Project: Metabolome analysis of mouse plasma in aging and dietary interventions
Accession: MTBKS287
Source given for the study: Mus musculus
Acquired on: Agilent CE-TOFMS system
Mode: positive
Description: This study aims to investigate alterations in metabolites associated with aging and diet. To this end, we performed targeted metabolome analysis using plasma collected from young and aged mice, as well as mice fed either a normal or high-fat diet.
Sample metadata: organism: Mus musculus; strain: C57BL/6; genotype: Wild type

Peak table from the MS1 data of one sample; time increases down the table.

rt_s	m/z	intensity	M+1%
550	84.962	2.8e3	-
551	68.017	3.9e3	-
551	66.799	3.8e3	-
552	66.860	3.6e3	-
552	67.351	2.8e3	-
552	67.422	2.6e3	-
553	66.258	8.0e3	-
553	66.596	4.8e3	-
554	66.024	9.2e3	-
554	151.089	3.8e3	-
554	65.944	9.8e3	-
554	93.053	3.3e3	-
556	66.606	4.6e3	-
558	425.213	6.9e3	-
558	66.837	3.7e3	-
558	377.330	3.3e3	-
559	55.037	1.1e4	-
560	97.171	5.6e3	-
560	67.176	3.4e3	-
560	67.210	3.2e3	-
562	134.997	5.3e3	-
562	151.095	4.1e3	-
562	162.995	3.6e3	-
563	457.353	3.0e3	-
564	425.220	7.0e3	-
565	65.996	8.9e3	-
565	385.291	2.6e3	-
567	151.089	4.3e3	-
567	66.719	4.2e3	-
569	67.200	3.1e3	-
570	107.069	3.8e3	-
571	93.051	3.2e3	-
572	55.037	1.1e4	-
572	68.019	3.9e3	-
572	66.375	6.4e3	-
572	64.017	3.7e3	-
572	66.954	3.3e3	-
574	84.961	2.8e3	-
576	67.025	3.4e3	-
576	66.587	5.0e3	-
576	67.280	2.8e3	-
576	297.245	2.8e3	-
577	51.106	2.6e3	-
578	97.202	2.6e3	-
580	66.653	4.4e3	-
584	162.990	4.6e3	-
584	68.022	4.1e3	-
584	135.027	2.7e3	-
584	182.033	2.7e3	-
584	64.974	2.6e3	-
584	153.035	5.1e3	-
584	64.020	3.4e3	-
586	65.893	1.1e4	-
586	183.211	2.6e3	-
587	297.245	2.7e3	-
588	107.073	4.0e3	-
589	425.220	7.0e3	-
590	116.996	5.2e3	-
590	134.997	5.7e3	-
590	162.995	4.0e3	-
590	66.841	3.6e3	-
590	64.016	3.6e3	-
591	66.597	4.8e3	-
591	297.239	2.8e3	-
592	62.060	5.8e3	-
592	68.017	3.9e3	-
592	67.437	2.6e3	-
593	65.911	1.0e4	-
593	64.980	2.7e3	-
594	425.213	7.1e3	-
594	68.076	2.6e3	-
596	425.220	6.7e3	-
596	66.437	5.7e3	-
596	66.488	5.4e3	-
598	151.089	4.2e3	-
600	66.390	6.4e3	-
600	66.832	3.8e3	-
600	385.291	2.9e3	-
600	134.997	3.9e3	-
600	107.069	3.7e3	-
600	162.990	3.4e3	-
601	83.149	2.9e3	-
602	55.037	1.1e4	-
602	66.568	4.7e3	-
602	297.239	2.7e3	-
602	93.049	3.2e3	-
602	106.087	2.9e3	-
604	425.219	7.3e3	-
604	75.080	5.8e3	-
604	68.072	2.7e3	-
606	116.986	5.3e3	-
606	66.408	5.9e3	-
606	68.017	3.9e3	-
608	316.287	3.3e3	-
608	66.029	9.0e3	-
612	135.027	2.7e3	-
613	162.991	4.4e3	-
614	66.992	3.2e3	-
615	66.644	4.2e3	-
616	175.146	3.6e3	-
